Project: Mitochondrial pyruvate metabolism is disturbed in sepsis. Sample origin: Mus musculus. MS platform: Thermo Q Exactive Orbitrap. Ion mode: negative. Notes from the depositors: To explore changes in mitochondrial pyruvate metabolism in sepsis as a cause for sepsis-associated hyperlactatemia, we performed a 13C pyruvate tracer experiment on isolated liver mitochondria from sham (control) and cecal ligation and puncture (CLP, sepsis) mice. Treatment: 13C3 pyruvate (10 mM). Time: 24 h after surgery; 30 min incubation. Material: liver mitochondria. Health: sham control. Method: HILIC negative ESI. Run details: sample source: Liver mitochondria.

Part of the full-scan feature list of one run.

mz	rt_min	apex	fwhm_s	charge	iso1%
158.008	0.77	6.8e5	6	-	-
238.968	0.78	6.7e6	3	-	-
208.950	0.78	6.0e6	6	-	-
157.016	0.78	9.6e5	3	-	-
233.866	0.79	7.4e6	5	-	-
116.921	0.79	5.2e6	3	-	-
232.869	0.79	4.0e6	5	-	-
220.959	0.79	2.6e6	10	-	-
101.061	0.79	6.0e5	46	-	-
177.968	0.80	5.6e6	10	-	-
174.954	0.80	1.7e6	10	-	-
271.939	0.82	3.4e6	11	1	4
158.939	0.84	1.2e7	5	-	-
131.035	0.86	1.8e6	50	-	-
115.040	0.86	1.4e6	48	-	-
125.024	0.86	1.4e6	9	-	-
127.040	0.86	1.3e6	16	-	-
257.924	0.86	5.1e5	9	-	-
97.029	0.86	4.7e5	17	-	-
145.050	0.87	6.9e5	22	-	-
291.987	0.87	5.8e5	9	-	-
155.002	0.91	1.7e6	11	-	-
201.025	0.92	1.3e6	5	1	12
72.009	0.92	6.4e5	27	-	-
158.939	0.94	9.3e6	3	-	-
316.977	0.95	4.3e6	3	1	7
121.029	0.95	1.4e6	47	1	9
303.959	0.95	1.4e6	3	-	-
353.941	0.95	5.0e5	4	-	-
317.975	0.96	8.4e6	3	1	8
399.978	0.96	4.2e6	3	1	10
398.980	0.96	2.8e6	3	-	-
166.087	0.96	1.9e6	18	-	-
400.976	0.96	9.6e5	4	-	-
235.978	0.96	8.5e5	4	-	-
385.962	0.96	6.8e5	3	-	-
112.986	0.96	6.6e5	5	-	-
198.931	0.96	4.8e5	3	-	-
481.982	0.97	4.2e6	30	1	9
209.004	0.97	2.2e6	32	1	6
480.984	0.97	2.0e6	5	-	-
563.986	0.97	1.3e6	5	1	17
562.988	0.97	9.2e5	5	-	-
237.004	0.97	8.5e5	8	-	-
297.025	0.97	7.9e5	7	-	-
467.966	0.97	7.2e5	3	-	-
482.979	0.97	6.1e5	3	-	-
644.990	0.97	5.9e5	5	-	-
358.992	0.97	4.9e5	5	-	-
236.007	0.97	4.8e5	5	-	-
90.019	0.98	2.0e6	46	-	-
645.988	0.98	7.9e5	5	1	23
727.990	0.98	6.0e5	5	1	29
726.993	0.98	4.6e5	5	-	-
127.001	0.99	9.5e6	29	1	4
291.006	0.99	4.8e6	32	1	9
374.012	0.99	4.6e5	25	-	-
141.014	0.99	1.2e6	6	-	-
455.012	1.01	3.3e6	27	1	12
212.074	1.02	1.4e7	8	-	-
373.008	1.02	5.0e6	29	-	-
537.016	1.02	2.8e6	24	-	-
701.021	1.02	2.2e6	13	1	24
619.019	1.02	2.2e6	13	-	-
783.023	1.02	1.1e6	11	1	28
169.048	1.02	7.5e5	25	-	-
143.021	1.03	1.9e6	33	-	-
306.025	1.05	6.4e6	24	1	16
716.040	1.05	4.3e6	10	-	-
838.039	1.05	1.8e6	8	1	20
920.041	1.05	1.6e6	8	2	67
797.540	1.05	8.8e5	8	-	-
1002.042	1.05	7.9e5	9	1	34
879.542	1.05	7.5e5	7	-	-
797.038	1.06	1.3e7	9	1	22
961.041	1.06	4.7e6	9	1	25
634.038	1.06	4.3e6	9	1	28
70.340	1.06	1.0e6	9	-	-
79.451	1.06	8.8e5	9	-	-
846.026	1.06	8.5e5	7	1	25
838.541	1.06	8.3e5	9	-	-
865.025	1.06	7.4e5	11	-	-
969.028	1.06	7.2e5	7	2	65
568.009	1.06	6.7e5	10	-	-
305.012	1.06	6.1e5	8	-	-
764.024	1.06	6.0e5	7	1	20
947.026	1.06	5.2e5	11	-	-
447.033	1.07	1.8e6	11	1	20
715.538	1.07	6.0e5	7	-	-
180.091	1.07	5.2e5	7	1	23
879.040	1.08	6.8e6	9	1	24
1043.042	1.08	1.8e6	8	1	31
895.014	1.08	1.6e6	8	1	26
756.038	1.08	1.4e6	8	2	50
127.996	1.08	1.3e6	24	-	-
717.042	1.08	1.2e6	10	-	-
805.025	1.08	9.4e5	7	1	31
674.035	1.08	8.8e5	9	2	41
928.027	1.08	8.6e5	7	1	35
723.023	1.08	6.1e5	5	2	46
